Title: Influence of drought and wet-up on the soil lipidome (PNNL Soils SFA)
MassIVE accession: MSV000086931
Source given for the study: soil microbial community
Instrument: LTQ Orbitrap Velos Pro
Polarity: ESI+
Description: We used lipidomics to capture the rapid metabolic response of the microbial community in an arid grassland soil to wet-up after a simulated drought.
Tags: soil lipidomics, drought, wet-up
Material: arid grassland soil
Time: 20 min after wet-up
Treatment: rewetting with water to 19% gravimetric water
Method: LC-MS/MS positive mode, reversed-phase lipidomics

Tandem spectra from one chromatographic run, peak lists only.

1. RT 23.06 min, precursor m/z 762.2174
147.0652:13 149.0446:17 149.0619:5 151.0413:7 184.0730:100 221.0839:14 222.0844:7 223.0803:10 281.0502:21 282.0512:16 283.0477:29 284.0484:7 285.0453:5 299.0610:8 301.0587:10 328.9630:5 341.0168:10 342.0172:10 343.0150:23 344.0150:9 345.0114:7 355.0690:6 356.0692:5 357.0670:9 361.0253:9 417.0341:13 418.0340:6 419.0312:7

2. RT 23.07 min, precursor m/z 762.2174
183.9844:74 281.0166:64 282.0223:46 283.0804:96 284.0594:23 285.1071:21 298.8701:13 301.0128:13 341.0641:9 342.9930:13 344.0897:10 357.0945:17 417.0574:16 418.1157:8 419.1357:8 429.1564:15 430.1466:17 431.1062:63 432.1266:39 433.1275:39 503.1978:16 504.3153:21 505.1404:90 506.2021:65 507.1745:100 607.7661:8 743.7491:16 744.8029:26

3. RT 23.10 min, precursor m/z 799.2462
183.9999:29 502.4337:12 517.4008:3 519.6136:4 530.7053:4 636.7477:3 637.7867:4 657.7217:5 658.6171:5 675.7136:4 731.5341:3 739.2179:4 739.8357:4 743.7121:4 745.8075:4 752.5966:3 753.7765:6 755.6687:3 757.8362:7 762.9888:8 763.7550:8 767.1237:4 767.8860:5 770.0709:4 771.0983:3 772.0240:5 780.6884:59 781.7636:100

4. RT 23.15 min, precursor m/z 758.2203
147.0654:29 149.0446:36 167.0552:2 184.0736:2 207.0320:13 221.0841:44 223.0630:4 225.0426:15 239.0945:9 266.9985:7 281.0506:100 285.0090:6 295.1028:3 299.0612:38 324.9869:1 326.9652:13 341.0173:72 344.9757:8 355.0695:39 359.0277:29 400.9841:5 415.0359:45 429.0881:13 460.9512:2 475.0029:5 503.1078:4 518.4277:2 519.4341:2

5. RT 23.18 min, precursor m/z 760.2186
147.0653:38 149.0446:50 184.0729:47 207.0317:18 221.0840:51 222.0843:15 223.0795:12 225.0424:17 239.0939:10 281.0504:100 282.0510:39 283.0475:47 299.0609:41 300.0609:14 301.0584:19 326.9637:11 341.0172:55 342.0172:31 343.0154:46 355.0689:30 356.0687:16 357.0670:23 359.0282:21 360.0275:12 361.0254:17 415.0349:27 416.0352:18 417.0341:43

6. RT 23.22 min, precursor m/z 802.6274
184.0152:100 184.8918:2 518.5136:1 524.4424:1 640.7111:23 715.7460:2 784.7711:13

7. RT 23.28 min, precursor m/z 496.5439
240.2245:19 268.2724:32 296.3025:21 478.5865:100 479.5770:30

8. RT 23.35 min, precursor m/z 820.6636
259.2454:4 276.2527:5 294.2850:2 382.4050:3 420.4540:2 422.4498:2 424.4843:1 478.4886:6 628.7086:3 640.7026:100 641.3953:2 642.7083:15 658.6716:33 802.8229:9

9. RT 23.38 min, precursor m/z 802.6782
184.0197:100 184.9522:3 341.2908:1 370.8887:1 505.5320:1 518.5344:2 524.3632:3 536.6024:2 605.6215:2 622.8398:2 623.6676:2 640.7137:46 647.6954:2 664.7679:1 714.5731:1 715.6804:2 729.0864:1 742.7025:2 744.7853:2 746.7157:2 758.8494:1 766.9111:6 767.9125:1 770.6688:3 774.7501:3 784.7713:55 785.7703:5

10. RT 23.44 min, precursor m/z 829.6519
124.9995:2 184.0730:100 185.0768:9 411.3609:9 429.3724:13 517.2574:7 534.2614:10 535.2692:19 550.2553:3 551.2652:10 801.5644:4 811.5427:2

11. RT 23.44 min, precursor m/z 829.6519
184.0259:6 401.3546:2 411.3783:82 429.4283:100 517.2577:5 518.4199:2 534.3501:5 535.3289:11 536.4019:2 547.5327:1 551.3105:9 563.4929:1 565.4493:2 591.5220:1 667.7886:2 793.9106:4 799.6643:2 801.7924:2 802.7156:2 811.1746:2 811.8051:30 812.8226:5

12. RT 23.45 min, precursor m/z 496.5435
212.1819:6 240.2890:10 268.2506:33 269.3116:5 440.3404:9 478.5522:100 479.5627:37

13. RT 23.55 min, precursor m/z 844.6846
92.9692:2 184.0730:100 185.0768:14 186.0777:4 192.9018:2 215.9548:2 243.1486:3 280.2646:3 292.9497:2 327.3058:2 350.8540:2 441.3318:2 460.2212:2 505.0208:2 523.2691:14 539.2653:10 549.2525:5 566.2520:8 567.2602:36 646.6204:3 661.1186:3 664.6232:6 667.8178:2 680.5983:2 684.8926:2 795.7726:2 815.8264:2 831.5941:3

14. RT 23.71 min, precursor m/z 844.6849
91.0010:6 111.0838:5 173.8290:5 184.0730:100 185.0763:14 229.0988:5 281.1506:4 309.6781:5 314.2563:4 320.2106:6 448.8918:5 491.0874:5 523.2719:6 567.2586:11 592.1875:6 664.6221:16 844.6967:8

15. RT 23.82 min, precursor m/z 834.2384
147.0653:31 149.0445:42 207.0321:15 221.0840:74 222.0842:18 223.0802:16 225.0428:20 239.0943:16 266.9982:23 268.9960:9 281.0503:72 282.0509:24 283.0478:28 285.0087:16 299.0612:30 301.0585:10 341.0172:29 342.0173:17 343.0160:20 355.0692:100 356.0701:45 357.0668:68 359.0282:12 400.9836:12 402.9822:13 415.0361:17 416.0367:10 417.0344:17

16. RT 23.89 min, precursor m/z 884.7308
231.1597:2 239.1786:1 241.1737:7 259.1886:34 315.2327:2 333.2469:14 427.4570:2 429.4197:1 441.5231:1 499.5105:3 517.5095:5 535.5186:2 591.4966:100 607.3356:10 609.4393:4 703.5125:1 717.6672:2 743.6276:2 755.8786:1 756.8681:1 769.8154:2 783.7471:2 848.8972:4 849.8376:9 852.8033:2 866.7613:27 867.7610:85 868.5499:2

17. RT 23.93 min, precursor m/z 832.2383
95.0847:2 109.1012:2 147.0654:11 149.0447:14 184.0731:100 185.0770:10 207.0320:9 221.0840:38 223.0645:2 225.0427:9 239.0949:7 266.9987:9 281.0507:42 285.0093:9 299.0613:17 326.9667:6 341.0175:21 344.9772:4 355.0695:78 359.0281:10 400.9841:11 415.0362:15 429.0835:5 687.6446:2 713.6545:2 789.7281:2 813.6412:2 813.7971:2

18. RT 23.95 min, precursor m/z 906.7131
91.0538:3 93.0692:3 95.0849:4 97.1004:2 105.0696:3 107.0849:3 109.1009:4 119.0854:2 121.1002:3 124.9993:3 133.1005:2 135.1170:4 142.0860:7 145.1007:2 149.1334:2 161.1318:3 184.0729:100 212.2673:2 296.3260:2 595.4734:3 728.6829:3 746.6815:4 788.6935:3 844.8183:5 846.7341:3 864.7468:4 870.8264:3 888.8517:40

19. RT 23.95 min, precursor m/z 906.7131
259.2308:2 489.4478:4 591.5229:5 593.5649:12 595.5355:36 597.5647:4 609.5113:13 611.5378:81 613.5824:31 627.4526:2 628.4585:3 749.6799:2 765.6083:7 767.6700:5 787.7529:3 788.8161:3 846.8449:2 848.9434:3 853.8729:3 861.9107:2 871.1414:12 871.8176:66 874.8105:5 878.8554:2 887.9848:18 888.9024:80 889.7534:100 890.5939:2

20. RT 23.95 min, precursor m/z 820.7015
184.0319:1 236.1325:2 482.5007:2 500.5527:4 510.5186:33 528.5187:100 529.3563:4 538.5477:2 556.5494:7 640.8007:1 784.8362:2 801.9517:3 802.8782:24 803.7845:2

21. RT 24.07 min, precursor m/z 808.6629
262.2694:6 384.4185:2 528.6058:1 616.7424:6 628.7048:100 629.3926:3 630.7522:15 646.6984:29 772.8656:1 790.8264:16

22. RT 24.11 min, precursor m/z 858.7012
184.0799:2 259.2898:2 382.4445:2 559.4901:3 561.6384:2 563.5394:3 565.5762:5 571.6203:5 580.4305:7 589.5924:2 591.5445:3 592.6940:2 593.4744:2 678.8082:3 695.7233:3 696.7730:100 697.5596:3 800.0000:2 800.7715:3 812.8569:3 814.8380:3 816.9638:3 822.8607:10 823.7803:3 826.9584:3 830.8428:3 840.8087:84 841.7719:16

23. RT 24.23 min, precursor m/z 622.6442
265.3204:10 282.3421:35 283.2869:1 300.3447:53 301.3424:2 310.3526:1 574.8547:2 586.8401:6 604.7642:100 605.7486:7

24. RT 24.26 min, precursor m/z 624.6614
264.2682:1 265.2709:2 266.2577:1 268.2714:1 282.2789:1 283.2823:2 284.2852:1 296.3306:2 300.2894:2 300.3257:1 301.2928:3 302.2953:1 312.3259:1 324.3339:1 340.3566:1 341.3605:1 352.3936:1 356.3881:1 368.3878:1 588.6487:1 606.5858:1 606.6606:4 607.6573:1 624.6639:100

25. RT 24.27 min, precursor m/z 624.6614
264.3278:19 265.3208:25 266.3336:9 267.3329:8 268.3170:6 282.3437:23 283.3279:25 284.3368:5 300.3579:45 301.3337:37 302.3450:7 323.3961:9 587.8099:6 588.8220:10 605.7935:78 606.8132:100 607.6838:4

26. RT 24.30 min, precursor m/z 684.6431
95.0852:4 97.1008:3 109.1010:3 121.1011:3 135.1165:3 245.2266:2 252.2685:6 262.2525:11 263.2555:13 264.2688:26 265.2535:11 280.2629:12 281.2665:15 282.2790:48 283.2823:5 298.2737:7 299.2772:8 300.2896:36 318.3001:10 342.2994:2 349.3458:2 366.3733:5 385.3862:2 630.6168:10 648.6255:53 665.6267:5 666.6345:100 684.6520:9

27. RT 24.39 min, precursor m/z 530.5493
111.1512:4 154.1297:3 251.2080:5 252.0996:2 259.1447:8 263.1795:6 264.1273:6 269.2217:3 271.2665:3 306.3658:3 308.2196:4 392.7441:5 446.5285:5 460.4482:2 474.4557:3 479.7418:2 484.5674:3 485.3957:8 494.5355:4 498.5041:4 508.2754:5 510.0943:6 511.0428:3 512.4694:62 513.5510:100 519.3378:4 522.2842:2 526.2078:2

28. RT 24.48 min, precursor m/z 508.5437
507.7830:14 508.5988:100

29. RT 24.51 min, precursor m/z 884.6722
241.1314:5 259.2215:4 299.3097:2 315.3041:1 317.3717:2 331.2789:2 333.2535:9 335.3725:1 340.2438:7 352.4018:2 370.2630:11 517.6212:2 565.4641:2 586.5018:1 587.5131:2 589.5534:11 591.4937:100 592.3172:2 593.5116:5 597.5975:4 609.6384:2 614.5743:2 638.6782:2 848.8040:6 849.8308:5 852.8856:2 866.7417:47 867.7523:52

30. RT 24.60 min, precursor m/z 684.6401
95.0849:3 97.1006:2 121.1007:2 245.2257:3 246.2287:4 262.2522:16 263.2552:20 264.2429:7 264.2699:8 265.2544:4 278.2838:5 280.2628:22 281.2660:26 282.2790:24 296.2935:11 298.2735:10 299.2762:12 300.2895:11 310.3095:5 314.3044:6 317.2877:3 318.2987:2 384.3837:4 385.3868:4 630.6132:6 648.6223:40 665.6245:7 666.6331:100
